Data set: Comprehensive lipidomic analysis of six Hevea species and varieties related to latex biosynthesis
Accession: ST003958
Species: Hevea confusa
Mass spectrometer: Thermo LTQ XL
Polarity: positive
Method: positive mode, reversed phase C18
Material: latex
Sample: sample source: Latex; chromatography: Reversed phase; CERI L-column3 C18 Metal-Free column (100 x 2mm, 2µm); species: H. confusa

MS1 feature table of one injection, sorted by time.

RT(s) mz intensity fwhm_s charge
507 225.1 2.6e3 3 -
508 532.4 4.1e3 18 -
508 341.1 5.1e3 20 -
509 219.2 2.6e3 5 -
509 259.1 1.7e3 5 -
511 532.3 4.0e3 3 -
513 221.1 4.3e3 64 -
513 1181.1 2.1e3 5 -
517 595.2 7.8e3 71 -
517 497.2 2.8e3 10 -
518 547.3 4.3e3 7 -
519 519.1 3.8e3 19 -
519 745.3 2.9e3 13 -
519 1163.7 1.6e3 10 -
521 487.3 6.0e3 19 -
523 1129.9 5.6e3 42 -
524 551.4 9.2e3 10 -
525 249.1 2.2e3 10 -
527 528.4 3.9e3 13 -
528 1146.6 2.5e3 18 -
528 430.1 2.4e3 8 -
528 209.1 2.3e3 15 -
533 341.1 4.8e3 6 -
533 791.4 3.9e3 38 -
534 597.3 1.9e3 6 -
535 767.3 2.8e3 34 -
537 359.0 4.8e3 44 -
537 583.2 3.0e3 23 -
538 415.0 6.5e3 68 -
538 341.1 4.9e3 9 -
538 621.2 2.7e3 17 -
538 431.2 2.2e3 10 -
539 790.4 7.6e3 56 -
539 1163.7 1.9e3 18 -
542 331.2 3.6e3 39 -
544 359.0 4.6e3 36 -
544 401.1 2.8e3 50 -
547 281.1 2.6e3 15 -
550 557.3 7.1e3 16 -
550 346.3 5.3e3 12 -
550 671.3 5.2e3 9 -
552 492.3 7.0e3 9 -
552 649.3 6.1e3 10 -
552 571.4 4.8e3 12 -
552 550.4 3.9e3 8 -
552 258.1 3.6e3 7 -
552 667.3 3.1e3 8 -
552 512.4 2.2e3 7 -
553 567.4 8.9e3 6 1
553 717.3 4.4e3 12 -
555 595.2 7.4e3 113 -
556 488.3 2.8e3 6 -
557 223.1 4.3e3 24 -
557 249.1 1.8e3 5 -
558 745.3 4.8e3 60 -
558 762.3 4.8e3 48 -
558 533.4 3.4e3 11 -
558 791.4 3.3e3 25 -
558 225.0 3.8e3 24 -
559 1129.9 5.8e3 159 -
563 431.2 3.3e3 27 -
563 547.3 2.2e3 8 -
567 1031.5 3.7e3 36 -
567 281.1 2.1e3 8 -
568 415.1 2.5e3 20 -
568 225.0 2.8e3 17 -
569 487.3 7.2e3 41 1
569 596.2 3.7e3 105 -
569 219.2 2.7e3 29 -
570 597.3 2.7e3 33 -
570 1163.6 1.7e3 12 -
571 355.1 8.6e3 35 -
572 281.0 4.1e3 32 -
572 431.2 3.4e3 20 -
573 532.4 8.5e3 39 1
573 767.3 2.4e3 11 -
573 201.0 1.4e3 8 -
575 1106.7 3.8e3 391 -
578 639.2 5.6e3 77 -
580 621.2 3.6e3 54 -
582 371.1 3.2e3 30 -
582 1146.6 2.3e3 15 -
586 265.3 7.6e3 11 -
586 503.1 6.0e3 61 -
586 341.1 6.0e3 25 -
586 533.4 2.6e3 17 -
588 487.3 6.9e3 12 -
588 203.2 2.0e3 31 -
591 1181.1 2.0e3 23 -
594 225.0 2.4e3 26 -
596 311.3 3.5e3 52 -
596 791.4 3.1e3 11 -
598 487.3 6.5e3 42 -
598 281.1 3.0e3 33 -
598 277.4 1.2e3 9 -
600 1039.5 5.5e3 44 -
600 359.0 5.2e3 21 -
602 994.4 4.3e3 25 -
602 547.4 3.0e3 27 -
603 223.1 5.8e3 47 -
